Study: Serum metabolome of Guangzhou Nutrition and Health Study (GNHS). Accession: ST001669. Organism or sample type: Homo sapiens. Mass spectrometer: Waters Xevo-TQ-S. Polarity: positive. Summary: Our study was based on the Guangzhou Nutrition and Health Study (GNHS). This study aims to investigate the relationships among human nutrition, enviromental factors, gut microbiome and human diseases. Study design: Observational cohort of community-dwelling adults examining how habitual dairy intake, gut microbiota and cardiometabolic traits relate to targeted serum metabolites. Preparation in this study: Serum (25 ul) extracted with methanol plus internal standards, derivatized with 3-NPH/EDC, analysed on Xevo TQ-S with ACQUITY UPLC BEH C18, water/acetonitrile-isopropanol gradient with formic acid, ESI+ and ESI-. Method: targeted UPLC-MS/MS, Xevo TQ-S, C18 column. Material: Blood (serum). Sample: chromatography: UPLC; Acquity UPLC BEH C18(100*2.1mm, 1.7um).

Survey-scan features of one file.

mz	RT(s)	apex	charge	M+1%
294.000	31	6.0e4	-	-
286.000	33	2.5e4	-	-
268.000	33	6.0e3	-	-
286.000	34	1.3e4	-	-
282.100	37	1.4e5	-	-
274.000	37	2.6e4	-	-
294.000	37	6.1e4	-	-
312.000	38	2.7e5	-	-
310.200	38	9.6e5	-	-
268.000	39	2.3e4	-	-
291.000	40	6.4e4	-	-
268.000	43	2.0e4	-	-
274.000	43	2.4e4	-	-
274.000	46	1.2e5	-	-
121.900	47	1.6e4	-	-
291.000	47	2.8e5	-	-
268.000	47	9.5e4	-	-
282.100	47	1.1e6	-	-
294.000	47	3.5e5	-	-
310.200	47	1.2e6	-	-
286.000	47	5.7e5	-	-
312.000	48	6.0e5	-	-
121.900	50	6.6e3	-	-
121.900	51	1.4e4	-	-
282.100	52	1.6e4	-	-
291.000	53	1.7e4	-	-
282.100	54	1.3e4	-	-
294.000	54	4.5e3	-	-
121.900	55	1.2e4	-	-
291.000	55	1.4e4	-	-
294.000	56	3.6e3	-	-
368.100	56	1.0e4	-	-
312.000	56	5.3e3	-	-
294.000	57	4.5e3	-	-
282.100	58	2.5e4	-	-
291.000	58	1.7e4	-	-
312.000	59	5.9e3	-	-
368.100	59	4.9e3	-	-
291.000	60	1.1e4	-	-
312.000	60	5.7e3	-	-
121.900	60	9.4e3	-	-
294.000	61	7.8e3	-	-
291.000	63	1.9e4	-	-
312.000	63	6.2e3	-	-
294.000	64	9.8e3	-	-
121.900	65	1.4e4	-	-
282.100	66	2.8e4	-	-
294.000	67	3.5e3	-	-
291.000	68	1.3e4	-	-
294.000	68	3.8e3	-	-
268.000	68	8.6e3	-	-
121.900	69	2.0e4	-	-
376.000	70	4.7e3	-	-
312.000	70	1.2e4	-	-
286.000	70	9.5e3	-	-
282.100	70	1.6e5	-	-
291.000	72	1.9e4	-	-
286.000	75	9.3e3	-	-
121.900	76	2.5e3	-	-
274.000	77	6.9e3	-	-
294.000	79	2.5e4	-	-
291.000	81	1.7e4	-	-
282.100	83	1.2e6	-	-
312.000	83	2.9e3	-	-
121.900	85	1.3e4	-	-
291.000	86	9.5e3	-	-
286.000	87	1.8e3	-	-
